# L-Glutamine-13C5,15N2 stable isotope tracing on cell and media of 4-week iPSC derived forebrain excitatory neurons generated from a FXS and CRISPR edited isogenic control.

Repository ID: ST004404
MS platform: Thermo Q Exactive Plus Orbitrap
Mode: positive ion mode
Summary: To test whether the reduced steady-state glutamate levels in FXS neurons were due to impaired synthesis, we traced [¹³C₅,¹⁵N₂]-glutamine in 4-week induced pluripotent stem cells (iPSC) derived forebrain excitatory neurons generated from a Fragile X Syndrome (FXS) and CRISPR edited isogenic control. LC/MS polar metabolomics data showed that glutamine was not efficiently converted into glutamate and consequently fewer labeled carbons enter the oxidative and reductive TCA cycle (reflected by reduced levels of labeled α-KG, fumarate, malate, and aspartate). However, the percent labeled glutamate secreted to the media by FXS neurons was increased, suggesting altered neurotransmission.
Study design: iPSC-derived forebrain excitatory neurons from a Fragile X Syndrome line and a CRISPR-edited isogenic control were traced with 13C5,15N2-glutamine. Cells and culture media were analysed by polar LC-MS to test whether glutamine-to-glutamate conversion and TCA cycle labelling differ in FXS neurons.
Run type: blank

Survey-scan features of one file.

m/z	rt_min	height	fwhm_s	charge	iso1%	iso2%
201.973	11.33	6.6e4	67	-	-	-
188.942	11.33	4.9e4	9	-	-	-
179.093	11.33	4.3e4	22	-	-	-
160.901	11.33	3.8e4	26	-	-	-
147.085	11.33	3.3e4	19	-	-	-
120.972	11.35	1.9e5	74	-	-	-
164.930	11.35	1.4e5	74	-	-	-
162.929	11.35	5.6e4	62	-	-	-
133.101	11.35	4.5e4	23	-	-	-
102.067	11.35	4.4e4	19	-	-	-
280.984	11.35	3.8e4	14	-	-	-
130.106	11.35	3.7e4	9	-	-	-
186.944	11.37	2.6e5	83	-	-	-
223.954	11.37	6.7e4	68	-	-	-
94.046	11.37	6.2e4	64	-	-	-
219.989	11.37	5.5e4	59	-	-	-
188.092	11.37	5.0e4	45	-	-	-
222.921	11.37	5.0e4	26	-	-	-
266.080	11.37	3.6e4	28	-	-	-
198.149	11.37	3.4e4	28	-	-	-
86.097	11.40	7.7e5	78	-	-	-
137.984	11.40	1.2e5	87	-	-	-
203.956	11.40	6.8e4	80	-	-	-
84.056	11.40	6.3e4	96	-	-	-
212.164	11.40	5.3e4	20	-	-	-
182.024	11.40	4.3e4	12	-	-	-
279.101	11.40	4.1e4	22	-	-	-
275.091	11.40	3.7e4	10	-	-	-
139.018	11.42	7.1e5	274	-	-	-
268.893	11.42	3.6e4	13	-	-	-
292.908	11.45	5.9e4	19	-	-	-
78.956	11.45	5.6e4	81	-	-	-
221.023	11.45	3.9e4	29	-	-	-
163.033	11.47	7.7e4	83	-	-	-
128.090	11.47	5.7e4	19	-	-	-
175.108	11.47	5.5e4	30	-	-	-
168.077	11.47	4.8e4	7	-	-	-
168.113	11.47	4.7e4	74	-	-	-
126.103	11.47	4.3e4	15	-	-	-
142.142	11.47	4.2e4	80	-	-	-
167.107	11.47	3.4e4	13	-	-	-
70.066	11.49	4.1e5	38	-	-	-
170.081	11.49	7.4e4	65	-	-	-
275.160	11.49	7.2e4	32	-	-	-
182.093	11.49	6.8e4	45	-	-	-
87.045	11.49	6.0e4	118	-	-	-
161.999	11.49	5.4e4	33	-	-	-
163.087	11.49	5.0e4	45	-	-	-
164.092	11.49	5.0e4	51	-	-	-
150.103	11.49	4.6e4	13	-	-	-
211.108	11.49	4.2e4	31	-	-	-
271.143	11.49	3.9e4	16	-	-	-
195.138	11.49	3.3e4	12	-	-	-
181.134	11.49	3.2e4	17	-	-	-
174.113	11.52	1.4e5	70	-	-	-
158.093	11.52	5.1e4	45	-	-	-
223.169	11.52	4.6e4	48	-	-	-
153.091	11.52	4.4e4	13	-	-	-
281.164	11.52	3.4e4	28	-	-	-
323.181	11.54	7.5e4	25	-	-	-
164.107	11.54	5.4e4	57	-	-	-
159.100	11.54	4.9e4	29	-	-	-
133.097	11.57	2.6e5	32	-	-	-
238.180	11.57	5.1e4	81	-	-	-
313.176	11.59	5.4e4	62	-	-	-
207.134	11.59	4.9e4	17	-	-	-
84.064	11.59	4.7e4	12	-	-	-
187.945	11.59	3.7e4	16	-	-	-
293.170	11.62	2.1e5	28	-	-	-
231.134	11.62	4.4e4	26	-	-	-
168.077	11.64	5.0e4	17	-	-	-
190.134	11.64	4.5e4	17	-	-	-
129.139	11.64	3.7e4	20	-	-	-
203.007	11.66	9.6e4	91	-	-	-
187.144	11.66	5.1e4	49	-	-	-
180.138	11.66	5.1e4	10	-	-	-
71.069	11.66	4.8e4	15	-	-	-
294.155	11.66	4.5e4	35	-	-	-
263.146	11.66	3.5e4	15	-	-	-
196.097	11.66	3.2e4	15	-	-	-
314.269	11.69	4.3e4	30	-	-	-
241.180	11.71	4.9e4	16	-	-	-
365.206	11.71	4.9e4	20	-	-	-
358.233	11.71	4.8e4	20	-	-	-
398.232	11.71	4.6e4	17	-	-	-
225.123	11.71	4.3e4	25	-	-	-
116.090	11.71	4.2e4	17	-	-	-
173.129	11.74	3.1e5	35	-	-	-
286.310	11.74	6.6e4	274	-	-	-
221.074	11.74	5.5e4	57	-	-	-
266.079	11.74	4.7e4	16	-	-	-
261.144	11.74	4.6e4	17	-	-	-
197.092	11.74	4.3e4	19	-	-	-
328.296	11.74	4.2e4	13	-	-	-
194.154	11.74	4.1e4	17	-	-	-
150.103	11.74	4.1e4	15	-	-	-
279.101	11.74	3.5e4	9	-	-	-
83.061	11.76	7.9e5	87	-	-	-
286.237	11.76	5.5e4	31	-	-	-
122.060	11.76	4.7e4	19	-	-	-
